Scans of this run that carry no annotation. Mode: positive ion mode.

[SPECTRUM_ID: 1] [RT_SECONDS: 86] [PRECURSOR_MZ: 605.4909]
mz;Height
95.0064;94
137.9245;148
150.9509;62
152.9476;756
155.9346;292
168.9650;143
170.9566;1000
171.9616;75
173.9461;68
185.9497;85
188.9668;334
247.9357;139
250.9089;90
297.9683;59
321.9315;126
489.4817;84
536.4895;73
544.4857;138
545.4874;941
545.9891;201
565.9727;93
575.4929;127
//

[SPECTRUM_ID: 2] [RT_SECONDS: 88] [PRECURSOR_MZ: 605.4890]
mz;Height
123.9871;62
137.9233;156
150.9506;91
152.9464;504
153.9394;87
155.9337;325
168.9609;81
170.9583;1000
173.9440;105
188.9684;227
247.9291;126
299.9285;75
321.9338;63
489.4852;68
536.4821;104
536.9915;69
545.4895;509
545.9919;168
546.9929;56
565.9576;70
567.4810;68
575.4891;272
//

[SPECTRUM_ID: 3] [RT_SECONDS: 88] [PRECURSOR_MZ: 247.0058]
mz;Height
90.9021;130
105.9202;36
109.9783;71
125.0018;160
125.9718;75
127.9891;38
140.9956;131
143.0109;420
143.9850;305
153.8932;284
159.0076;1000
168.9164;236
168.9914;298
171.9047;434
171.9812;55
185.0026;34
186.9297;437
187.0022;570
187.0551;33
189.9109;43
203.8942;36
204.9378;52
//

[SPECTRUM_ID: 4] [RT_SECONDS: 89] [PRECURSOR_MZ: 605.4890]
mz;Height
137.9269;70
150.9547;51
152.9480;451
155.9346;47
170.9577;1000
172.9544;59
173.9465;122
175.9895;59
188.9681;188
247.9369;95
248.9247;44
339.9320;46
351.7206;65
489.4818;53
544.9950;54
545.4891;654
545.9922;227
565.9666;76
566.4848;54
566.9395;88
566.9908;53
575.4880;56
//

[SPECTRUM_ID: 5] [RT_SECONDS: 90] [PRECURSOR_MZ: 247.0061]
mz;Height
90.9032;191
105.0434;92
108.9148;80
125.0024;278
125.9760;84
126.9240;107
140.9990;256
143.0116;491
143.9827;352
153.8920;215
157.0091;78
159.0071;1000
166.9955;69
168.9206;172
168.9906;166
171.9038;701
171.9754;81
173.8977;69
186.9285;695
187.0031;384
189.9161;129
204.9457;78
//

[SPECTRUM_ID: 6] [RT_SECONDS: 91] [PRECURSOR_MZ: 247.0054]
mz;Height
90.9039;96
97.0077;61
99.0030;67
108.9155;89
125.0010;116
140.9939;180
142.9819;55
143.0117;578
143.9827;243
153.8958;295
155.8878;89
157.0078;40
159.0064;1000
166.9962;55
168.9180;226
168.9935;470
171.9057;590
171.9810;63
186.9282;335
187.0018;705
189.9165;128
209.9442;49
//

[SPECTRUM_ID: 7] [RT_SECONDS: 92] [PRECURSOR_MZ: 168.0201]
mz;Height
87.0225;77
90.9378;85
90.9493;111
92.9881;84
99.0143;114
100.0018;445
101.0024;459
101.1380;63
101.9982;183
102.9884;66
108.0175;1000
109.0075;271
110.0081;91
111.0060;82
120.9797;81
129.0144;64
132.9418;72
133.9866;75
137.0114;82
137.9928;66
138.0187;510
138.9906;267
//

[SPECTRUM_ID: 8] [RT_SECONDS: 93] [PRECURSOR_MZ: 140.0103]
mz;Height
78.9956;131
80.9916;103
90.9894;121
97.0083;1000
99.0039;311
104.0120;138
116.9637;88
117.0174;250
118.9841;229
119.0110;101
121.9699;76
121.9918;70
122.9551;143
123.9762;106
124.9655;184
126.9843;111
127.9497;92
//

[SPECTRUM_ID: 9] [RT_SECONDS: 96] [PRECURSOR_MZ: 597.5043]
mz;Height
136.9727;92
152.9446;82
154.9828;158
229.9199;98
245.9383;70
246.9700;69
247.9340;112
359.9498;124
394.7969;84
451.4839;71
452.9101;83
507.5020;289
519.4921;208
519.9957;237
527.9377;66
528.4976;1000
528.9995;260
529.2141;65
537.9997;160
545.4986;74
545.9472;65
565.9642;69
//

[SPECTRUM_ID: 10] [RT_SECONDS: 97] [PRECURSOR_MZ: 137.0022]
mz;Height
77.9873;279
78.0126;38
78.9942;34
80.0116;45
86.0025;264
86.9920;572
87.0458;23
87.9985;40
95.0081;1000
95.9973;323
97.0019;109
100.9291;37
102.9533;41
104.0147;375
108.0399;19
116.0102;50
117.9304;19
//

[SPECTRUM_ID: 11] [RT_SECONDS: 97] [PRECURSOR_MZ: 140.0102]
mz;Height
78.9945;145
80.9927;114
87.9900;209
95.0075;144
97.0064;1000
98.0057;277
110.9312;186
110.9841;105
111.0077;247
117.0174;141
118.9795;143
122.9482;136
122.9703;157
124.9642;281
125.9698;135
126.9782;102
127.9893;110
135.9509;152
//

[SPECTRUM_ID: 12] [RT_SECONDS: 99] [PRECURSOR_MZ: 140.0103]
mz;Height
78.9965;374
80.9925;129
88.9929;261
90.9856;194
97.0085;1000
99.0033;915
101.0095;106
108.9701;179
110.0093;588
110.9488;155
117.0120;298
119.0149;212
120.9925;110
122.9691;163
124.9643;341
//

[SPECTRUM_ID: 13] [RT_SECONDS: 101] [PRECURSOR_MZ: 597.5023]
mz;Height
136.9737;82
147.9556;60
152.9460;105
154.9842;83
172.9956;107
247.9336;58
263.2898;97
433.9278;76
433.9500;82
442.4829;93
451.4920;71
453.9677;96
472.4898;55
472.9931;62
498.4949;77
507.4989;120
519.4830;84
528.4991;1000
537.4995;177
545.4972;79
545.9537;74
566.9514;55
//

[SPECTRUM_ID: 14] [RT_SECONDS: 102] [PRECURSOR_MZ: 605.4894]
mz;Height
137.9235;94
150.9489;65
152.9467;458
153.9876;47
154.9468;66
155.9336;176
157.9346;56
168.9635;90
170.9575;1000
171.9594;99
173.9462;135
188.9707;131
529.9808;49
536.4777;129
536.9800;51
545.4419;67
545.4877;597
545.9762;152
546.4890;82
565.9716;102
575.4929;175
575.9864;86
//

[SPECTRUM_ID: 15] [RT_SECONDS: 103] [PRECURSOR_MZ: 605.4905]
mz;Height
120.9407;47
124.9878;53
137.9216;101
150.9526;70
152.9473;615
155.9335;317
168.9620;48
170.9583;646
173.9449;65
175.9901;49
188.9660;143
342.9166;61
433.9394;57
489.4946;63
527.4813;60
536.4938;125
545.4846;1000
545.9965;240
546.4868;80
566.4824;89
566.5325;49
575.4936;140
//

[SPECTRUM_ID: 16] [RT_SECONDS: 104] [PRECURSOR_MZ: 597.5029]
mz;Height
137.9225;55
154.9862;53
170.9553;97
247.9327;64
395.4858;86
404.4890;44
433.9188;58
433.9475;101
451.5017;110
472.4817;74
498.4940;60
498.9947;59
507.9910;56
519.4907;278
520.8325;43
528.4995;1000
528.9980;230
538.0049;73
545.4861;55
545.9548;50
546.4894;62
565.9661;44
//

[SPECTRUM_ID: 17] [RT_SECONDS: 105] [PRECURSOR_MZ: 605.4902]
mz;Height
137.9196;141
152.9492;387
155.9358;76
168.9632;148
170.9569;1000
171.9604;77
173.9472;93
188.9693;89
247.9297;203
248.9250;72
299.9283;85
321.9277;83
453.9473;79
536.4973;91
545.4897;788
545.9918;252
546.4854;262
563.9995;108
565.9556;95
566.4890;75
575.4962;88
576.5015;74
//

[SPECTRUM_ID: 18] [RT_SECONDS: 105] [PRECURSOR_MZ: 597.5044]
mz;Height
95.0157;71
154.9829;52
170.9564;107
172.9945;52
178.9306;42
299.1952;48
332.0078;43
339.9417;66
404.4926;45
442.4800;54
454.9442;80
498.4987;111
498.7224;73
507.5037;71
508.0064;65
519.4944;284
528.4965;1000
528.9977;134
529.4974;50
537.5181;52
545.9522;98
565.9499;113
//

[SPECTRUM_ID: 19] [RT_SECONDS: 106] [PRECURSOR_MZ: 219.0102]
mz;Height
70.9504;35
78.9965;50
79.0189;55
91.0543;82
92.0589;30
99.0000;33
108.9886;39
114.0242;46
120.9890;31
122.9850;57
125.9737;95
134.9538;50
140.9966;77
143.9299;78
143.9848;225
159.0063;1000
170.0294;29
176.9740;42
177.0175;35
189.0447;33
201.9792;29
219.0105;132
//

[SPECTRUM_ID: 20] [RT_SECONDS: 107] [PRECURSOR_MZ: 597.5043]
mz;Height
95.0094;109
154.9865;213
170.9569;84
247.9350;169
404.4856;109
436.9464;75
442.4903;193
451.5056;74
472.4890;126
488.2556;136
498.4968;165
507.4950;184
519.4897;581
519.9974;84
521.1495;73
528.4988;1000
528.9974;163
529.4957;204
537.5104;106
538.0087;128
540.0105;156
566.9501;86
//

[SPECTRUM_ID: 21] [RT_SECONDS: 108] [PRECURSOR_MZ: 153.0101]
mz;Height
74.9307;37
78.9956;289
79.0182;42
88.9906;50
90.9797;112
97.0071;1000
101.0148;374
104.9950;223
108.9896;180
109.0116;111
110.0191;103
118.0148;90
123.0059;164
125.9528;48
127.0010;73
138.9559;67
139.0038;58
140.9795;227
141.0177;468
142.9927;43
143.9637;35
150.9568;61
//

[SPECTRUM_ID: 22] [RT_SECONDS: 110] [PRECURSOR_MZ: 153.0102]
mz;Height
78.9976;650
79.0210;316
96.9796;116
97.0059;1000
101.0116;203
104.9951;387
108.9873;219
109.0105;423
110.0185;299
114.0028;148
115.0184;239
118.0146;194
122.9675;192
123.0084;491
124.9841;110
127.0058;146
132.0121;124
138.9966;303
140.9583;117
140.9793;266
141.0171;522
141.9859;383
//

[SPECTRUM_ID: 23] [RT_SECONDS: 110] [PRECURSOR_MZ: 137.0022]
mz;Height
71.0059;89
74.9763;59
77.9923;53
86.0030;226
86.0725;40
86.9931;631
87.9236;85
87.9949;96
95.0098;1000
95.9991;749
97.0044;94
99.0049;50
101.9394;26
102.9538;68
104.0133;343
105.0143;42
105.9422;37
106.9817;35
116.0065;242
120.9707;54
125.0106;139
126.0083;43
//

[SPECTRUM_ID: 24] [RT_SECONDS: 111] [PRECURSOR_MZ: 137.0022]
mz;Height
71.0079;27
72.9815;33
74.9772;44
76.9969;36
77.9880;230
81.9972;55
85.9807;46
86.0031;434
86.9924;888
87.9035;34
87.9291;76
87.9984;33
94.9822;33
95.0087;1000
95.9974;889
97.0100;62
99.0073;44
104.0137;305
104.9174;30
105.0092;56
106.9991;42
116.0067;130
//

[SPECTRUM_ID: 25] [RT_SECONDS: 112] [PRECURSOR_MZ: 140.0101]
mz;Height
78.9557;68
78.9952;353
80.9927;462
89.9950;119
92.9743;129
95.0286;77
97.0059;1000
99.0025;552
109.9959;132
112.0353;82
119.9962;78
122.9718;86
124.9648;242
125.9721;397
128.9445;68
136.9306;127
140.0115;76
//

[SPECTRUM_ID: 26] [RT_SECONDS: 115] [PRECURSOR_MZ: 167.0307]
mz;Height
72.9402;304
78.0129;108
79.0045;135
79.0188;141
85.9967;112
86.9903;192
88.0102;155
95.0119;261
97.0054;112
100.0001;1000
101.0156;158
102.0012;257
102.9652;166
104.0118;180
108.0210;255
108.9896;102
109.0079;584
109.9991;105
111.0025;274
120.9812;130
120.9987;121
153.9581;144
//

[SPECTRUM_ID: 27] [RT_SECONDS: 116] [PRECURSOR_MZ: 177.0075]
mz;Height
76.9983;69
79.0209;31
86.0031;399
86.9930;152
87.9916;58
95.0085;1000
96.0055;313
97.0048;95
97.9972;31
104.0138;541
105.0122;148
108.0001;46
108.9959;45
116.0049;251
117.0036;155
117.9998;98
118.9942;30
125.0099;103
126.0102;79
146.0083;54
147.0074;75
174.9840;47
//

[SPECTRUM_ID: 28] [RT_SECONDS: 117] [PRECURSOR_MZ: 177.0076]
mz;Height
76.9935;33
77.9878;32
79.0196;38
86.0032;333
86.9938;152
87.9980;98
91.0558;48
95.0090;1000
96.0050;380
97.0041;130
104.0141;454
105.0123;139
108.9937;62
116.0058;179
117.0037;210
118.0003;141
120.9639;30
125.0118;119
126.0089;70
146.0101;43
147.0038;66
174.9888;76
//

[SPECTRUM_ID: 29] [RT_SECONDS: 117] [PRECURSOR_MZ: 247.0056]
mz;Height
90.9026;140
99.0023;104
108.9125;141
109.9781;78
125.0009;202
125.9741;123
126.9231;59
140.9976;184
141.9895;62
143.0128;436
143.9826;211
153.8947;244
155.8899;79
159.0077;833
168.9177;399
168.9902;435
171.9039;407
186.9283;1000
187.0020;662
187.9310;64
189.9166;175
204.9390;90
//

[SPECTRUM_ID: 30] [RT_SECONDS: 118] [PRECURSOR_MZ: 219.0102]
mz;Height
78.9991;36
91.0542;117
92.0582;58
96.9850;36
97.0051;36
98.9515;37
99.0033;57
104.0353;62
120.9874;37
122.9835;54
135.0807;40
140.9972;138
143.9152;40
143.9289;53
143.9819;386
144.9948;55
149.0052;45
158.0812;53
159.0084;1000
160.0138;37
161.0062;62
219.0092;189
//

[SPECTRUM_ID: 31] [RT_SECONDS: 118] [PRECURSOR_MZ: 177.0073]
mz;Height
76.9970;53
77.9885;28
86.0022;292
86.9999;137
87.9985;55
91.0511;30
95.0087;1000
96.0048;285
97.0031;114
104.0140;393
105.0112;117
107.9977;24
108.9939;53
116.0059;161
117.0038;114
118.0002;35
125.0106;55
126.0106;82
146.0105;26
147.0052;69
148.0036;23
174.9887;37
//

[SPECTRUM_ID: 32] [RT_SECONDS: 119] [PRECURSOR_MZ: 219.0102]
mz;Height
70.9931;38
86.0019;34
91.0556;30
94.0353;40
97.0012;63
99.0046;105
125.9711;37
126.9581;32
129.0699;33
134.0988;31
134.9552;37
140.9970;104
143.9822;367
144.9705;57
158.9250;42
158.9504;56
159.0077;1000
160.0116;36
161.9952;49
165.0043;33
182.0276;38
200.9977;101
//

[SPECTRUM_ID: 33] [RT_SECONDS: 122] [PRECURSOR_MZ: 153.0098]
mz;Height
78.9978;242
79.0180;68
88.0137;63
90.9795;145
92.0070;66
97.0078;1000
101.0116;296
104.9963;71
106.9735;94
108.9591;135
108.9904;91
109.0106;162
110.0183;332
111.0197;54
118.0154;114
122.9702;93
123.0070;214
131.0146;62
140.9799;289
141.0174;143
141.9843;186
142.9928;155
//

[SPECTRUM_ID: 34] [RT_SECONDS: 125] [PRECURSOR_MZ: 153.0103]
mz;Height
78.9971;399
88.9921;90
90.9819;107
97.0071;1000
101.0135;177
104.9569;140
104.9895;113
108.9907;161
109.0119;172
110.0185;323
114.9944;79
118.0192;209
120.9879;99
122.9134;81
123.0088;175
123.9802;66
136.9876;69
138.9996;136
140.9788;172
141.0173;427
141.9910;159
150.9617;96
//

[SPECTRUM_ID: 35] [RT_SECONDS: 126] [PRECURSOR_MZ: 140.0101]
mz;Height
78.9962;558
80.9906;224
88.9920;136
89.0496;74
93.9857;104
94.9757;67
96.9505;73
97.0081;291
98.9826;182
99.0028;1000
104.9635;91
108.9892;155
110.0039;64
115.0184;112
117.0118;211
118.0151;68
119.0153;91
122.9830;65
124.9659;617
125.9732;78
126.9922;140
131.9959;61
//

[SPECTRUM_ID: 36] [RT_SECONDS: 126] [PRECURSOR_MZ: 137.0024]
mz;Height
76.9952;88
77.9865;331
78.0278;24
78.9789;28
85.8844;44
86.0034;278
86.9928;1000
87.9901;81
90.1219;26
91.9774;29
94.9780;35
95.0089;952
95.9980;349
103.9270;39
104.0146;221
105.0022;37
106.9993;28
108.0100;28
109.0043;28
109.9915;46
116.0075;145
118.9480;38
//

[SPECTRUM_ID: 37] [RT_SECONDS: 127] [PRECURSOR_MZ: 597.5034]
mz;Height
154.9860;143
170.9560;61
172.9971;67
242.7340;64
299.9225;61
351.0593;138
354.0722;162
381.0764;76
399.0894;90
452.5257;58
460.9793;58
461.0323;323
472.4815;73
479.0346;78
498.4964;83
498.9914;65
519.4863;231
519.9995;70
521.0413;58
528.4995;1000
528.9963;200
545.4852;56
//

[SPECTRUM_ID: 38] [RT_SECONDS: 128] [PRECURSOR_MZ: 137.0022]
mz;Height
70.9556;25
73.9768;31
77.9873;185
78.9962;25
85.9229;24
86.0032;230
86.1097;26
86.9928;433
87.9278;58
87.9963;155
95.0095;1000
95.9989;677
96.9885;36
97.0067;24
102.9519;43
104.0140;390
108.9728;26
109.9883;46
116.0041;171
118.9476;24
120.9678;26
125.0108;178
//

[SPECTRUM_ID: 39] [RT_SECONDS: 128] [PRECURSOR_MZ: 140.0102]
mz;Height
78.9993;237
80.9913;510
87.9891;136
97.0076;682
99.0017;1000
109.9853;262
115.0177;160
119.0129;162
120.0247;128
124.9579;186
127.9601;81
129.9678;69
131.9953;133
//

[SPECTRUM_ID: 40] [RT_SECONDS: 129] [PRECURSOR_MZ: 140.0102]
mz;Height
78.9970;297
79.0217;66
80.9909;423
81.0183;94
97.0068;1000
98.9824;66
99.0025;512
108.9651;116
109.9643;68
115.0184;71
117.0156;84
119.0164;97
122.9694;112
122.9983;69
124.9639;469
125.0032;85
126.9853;196
127.9393;59
131.9933;84
137.9469;77
//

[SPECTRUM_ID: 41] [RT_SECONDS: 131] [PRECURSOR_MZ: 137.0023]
mz;Height
70.9561;32
74.9710;28
76.9973;31
77.9876;260
78.0198;35
78.0441;40
79.0844;36
85.9998;295
86.9929;709
87.0532;42
87.9297;29
88.9934;48
95.0090;1000
95.9761;35
95.9989;688
96.9998;85
103.9786;53
104.0148;469
104.0643;32
108.0103;69
116.0074;105
125.0121;210
//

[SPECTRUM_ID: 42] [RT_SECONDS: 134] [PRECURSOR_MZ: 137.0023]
mz;Height
76.9916;54
77.9881;348
78.9957;93
81.0529;50
85.9991;238
86.9925;1000
87.9991;49
95.0093;826
95.0726;70
95.9765;130
95.9984;857
97.0037;138
99.0035;113
104.0151;708
107.0011;45
108.0135;45
108.0385;42
109.9869;43
116.0055;286
118.0028;67
118.9463;88
125.0116;143
//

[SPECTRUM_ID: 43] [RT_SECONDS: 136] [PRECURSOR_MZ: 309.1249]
mz;Height
74.9299;557
84.9580;75
152.9455;429
170.9570;1000
171.9641;169
172.9517;105
185.1156;89
188.9287;101
188.9669;929
189.9131;114
190.9633;151
206.9790;160
218.9217;92
220.0633;137
230.9223;146
230.9577;123
248.0976;117
248.9688;331
260.0977;138
276.0863;113
291.1155;527
309.1290;76
//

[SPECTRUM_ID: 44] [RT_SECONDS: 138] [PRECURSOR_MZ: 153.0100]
mz;Height
78.9967;254
79.0206;161
88.9920;171
90.9797;100
92.9970;53
96.9647;64
97.0073;1000
101.0001;54
101.0142;217
104.9644;94
104.9940;69
106.9743;64
108.9931;102
109.0102;150
110.0162;81
118.0175;135
122.9677;64
123.0075;259
127.0028;71
138.9991;123
140.9818;163
141.0162;322
//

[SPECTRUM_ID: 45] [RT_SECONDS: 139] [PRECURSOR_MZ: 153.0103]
mz;Height
78.9966;611
79.0202;111
88.9932;104
90.9461;67
90.9787;323
92.9812;71
97.0062;1000
100.9423;60
101.0114;132
104.9952;498
108.9892;114
110.0192;511
114.0031;140
118.0180;480
120.9921;103
123.0098;358
127.0030;69
132.0145;198
138.9988;179
140.9776;282
141.0164;327
142.9875;60
//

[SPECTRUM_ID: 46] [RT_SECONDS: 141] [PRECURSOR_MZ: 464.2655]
mz;Height
123.0804;131
135.0863;33
168.0646;126
169.0711;37
182.0817;1000
183.0877;123
210.0771;38
229.0485;42
230.0846;42
236.0948;69
252.1256;85
262.0762;37
287.0689;34
306.1707;219
307.1692;42
326.1031;47
326.1766;38
328.1941;35
344.1882;48
384.2167;65
402.2296;193
464.2675;521
//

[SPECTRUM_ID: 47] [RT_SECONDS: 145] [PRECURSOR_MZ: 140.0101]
mz;Height
78.9960;318
80.9919;315
88.9924;85
90.9916;129
93.9864;82
96.9826;113
97.0079;959
97.9940;121
99.0038;1000
101.9949;109
106.9539;89
109.9777;83
115.0196;134
117.0057;133
118.9973;122
119.9961;134
120.9537;89
124.9681;309
124.9995;94
125.1580;128
127.9728;116
131.9938;110
//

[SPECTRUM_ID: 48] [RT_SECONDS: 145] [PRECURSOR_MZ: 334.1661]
mz;Height
79.0506;225
101.9502;1000
119.9621;601
120.9438;195
134.9534;210
137.9694;217
147.0435;443
152.9664;300
155.9833;250
161.0577;199
163.0398;321
175.0368;848
178.9079;292
178.9490;352
189.0561;485
196.9580;395
197.9731;365
215.9839;602
256.9678;224
298.1473;391
299.1346;190
316.1548;548
//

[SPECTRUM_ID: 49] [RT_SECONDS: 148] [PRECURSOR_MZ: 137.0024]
mz;Height
74.0122;34
74.0404;33
77.9860;350
83.0834;39
86.0033;304
86.9917;557
87.9878;54
88.9922;39
94.9101;34
94.9589;33
95.0094;867
95.9994;1000
97.0010;104
99.9892;48
102.9521;43
104.0141;426
107.9910;57
109.9859;64
116.0051;221
118.9916;52
120.9619;46
125.0126;56
//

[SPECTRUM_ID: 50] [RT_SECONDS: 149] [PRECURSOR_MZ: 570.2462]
mz;Height
72.0809;30
100.0395;27
137.0227;127
205.0486;22
208.0969;77
229.0072;25
229.0500;212
230.0534;27
237.1235;21
257.0460;94
258.0750;438
259.0878;27
286.0698;196
286.1083;21
287.0826;26
314.0495;22
314.1038;600
315.1057;92
346.1269;211
347.1313;69
538.2222;59
570.2495;1000
//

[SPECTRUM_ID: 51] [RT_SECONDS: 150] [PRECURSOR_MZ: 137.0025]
mz;Height
74.0117;26
76.9991;23
77.9888;165
78.9897;25
86.0032;297
86.0472;37
86.0853;28
86.9536;24
86.9923;525
87.9957;28
95.0086;1000
95.0861;37
95.9985;511
97.0006;85
99.0033;28
104.0140;474
107.9996;34
116.0061;159
116.1067;30
116.1420;36
120.9435;24
125.0106;82
//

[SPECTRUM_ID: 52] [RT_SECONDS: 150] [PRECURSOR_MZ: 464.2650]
mz;Height
123.0775;62
140.0724;33
154.0873;71
168.0421;30
168.0656;254
169.0717;30
182.0813;1000
183.0888;240
189.1306;29
207.1365;31
210.0747;61
212.0946;55
225.1485;37
252.1248;63
306.1728;202
307.1749;39
364.2086;48
384.2124;35
392.2086;30
402.2299;210
403.2327;49
464.2632;972
//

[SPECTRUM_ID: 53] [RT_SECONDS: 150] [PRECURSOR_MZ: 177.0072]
mz;Height
76.9983;66
77.9928;53
78.9934;41
86.0031;274
86.9985;66
87.9939;57
95.0094;1000
96.0058;278
97.0045;79
104.0134;367
105.0136;90
106.0088;32
106.9995;30
108.9950;81
116.0053;144
117.0023;155
117.9987;50
118.9941;27
125.0107;48
126.0088;88
137.9999;28
147.0068;59
//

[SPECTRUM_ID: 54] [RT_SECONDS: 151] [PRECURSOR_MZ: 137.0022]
mz;Height
74.0958;40
76.9979;82
77.9878;225
80.0146;48
82.9706;34
86.0022;341
86.9928;667
87.9917;60
95.0092;1000
95.9987;533
96.0563;30
96.9983;67
100.0028;57
101.0020;36
102.9556;35
103.9427;30
104.0147;521
104.1363;51
116.0068;262
116.9978;48
118.9475;29
125.0134;110
//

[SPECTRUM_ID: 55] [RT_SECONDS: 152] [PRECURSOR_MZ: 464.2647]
mz;Height
79.0216;57
107.0850;43
123.0812;75
126.0894;49
140.0695;85
143.0888;45
168.0675;223
182.0820;903
183.0884;228
212.0908;63
238.1180;57
239.1075;74
244.0949;69
247.0581;49
288.1640;73
306.1678;221
330.1698;54
402.2307;161
403.2386;73
420.2391;51
446.2464;107
464.2627;1000
//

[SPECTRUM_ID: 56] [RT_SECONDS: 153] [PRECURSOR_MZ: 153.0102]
mz;Height
78.9934;264
79.0180;90
92.0085;75
97.0079;1000
98.0803;55
99.0096;62
101.0124;59
104.9931;188
108.9895;71
109.0125;257
110.0161;119
118.0178;155
119.0170;73
123.0069;265
132.0116;70
137.9219;70
140.0008;47
140.9792;463
141.0166;472
141.9880;152
142.9962;74
149.9853;60
//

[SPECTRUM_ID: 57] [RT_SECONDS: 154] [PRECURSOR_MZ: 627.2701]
mz;Height
121.0658;16
157.0750;28
184.0619;92
185.0706;149
186.0765;24
199.0874;260
200.0900;28
225.0916;13
266.1149;11
279.1115;13
293.1287;1000
294.1311;179
295.1347;27
627.2738;138
//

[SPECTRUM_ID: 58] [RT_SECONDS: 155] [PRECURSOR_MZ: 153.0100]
mz;Height
74.9331;93
78.9946;525
79.0195;320
87.9079;90
88.9916;101
90.9783;118
97.0082;1000
101.0141;160
104.9946;187
108.9894;375
109.0132;94
110.0197;352
118.0169;271
118.9277;80
122.9723;99
123.0084;635
132.9259;75
133.0124;83
137.9277;95
138.9916;81
140.9801;340
141.0154;253
//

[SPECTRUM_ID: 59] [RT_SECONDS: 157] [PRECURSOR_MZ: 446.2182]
mz;Height
87.0436;80
184.0767;51
201.1498;25
214.0874;24
225.0799;27
226.0867;65
230.0799;43
242.0802;41
242.1175;19
243.0875;20
258.1489;36
284.1650;27
287.1871;39
300.1606;116
328.1563;32
360.1839;61
370.2065;24
386.1956;81
414.1944;143
415.1967;25
428.2060;19
446.2192;1000
//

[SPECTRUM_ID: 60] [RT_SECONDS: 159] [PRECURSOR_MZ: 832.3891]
mz;Height
121.0651;16
133.0878;15
148.1147;58
161.1192;21
174.1292;29
176.1448;112
188.1461;47
293.1312;16
294.1165;23
401.2330;29
417.2170;43
418.2364;19
419.1832;23
419.2352;548
420.2390;132
421.2489;17
466.2722;34
476.2562;491
477.2628;133
494.2691;1000
495.2741;217
496.2781;61
//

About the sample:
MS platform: Maxis II HD Bruker q-TOF
Run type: standard
Data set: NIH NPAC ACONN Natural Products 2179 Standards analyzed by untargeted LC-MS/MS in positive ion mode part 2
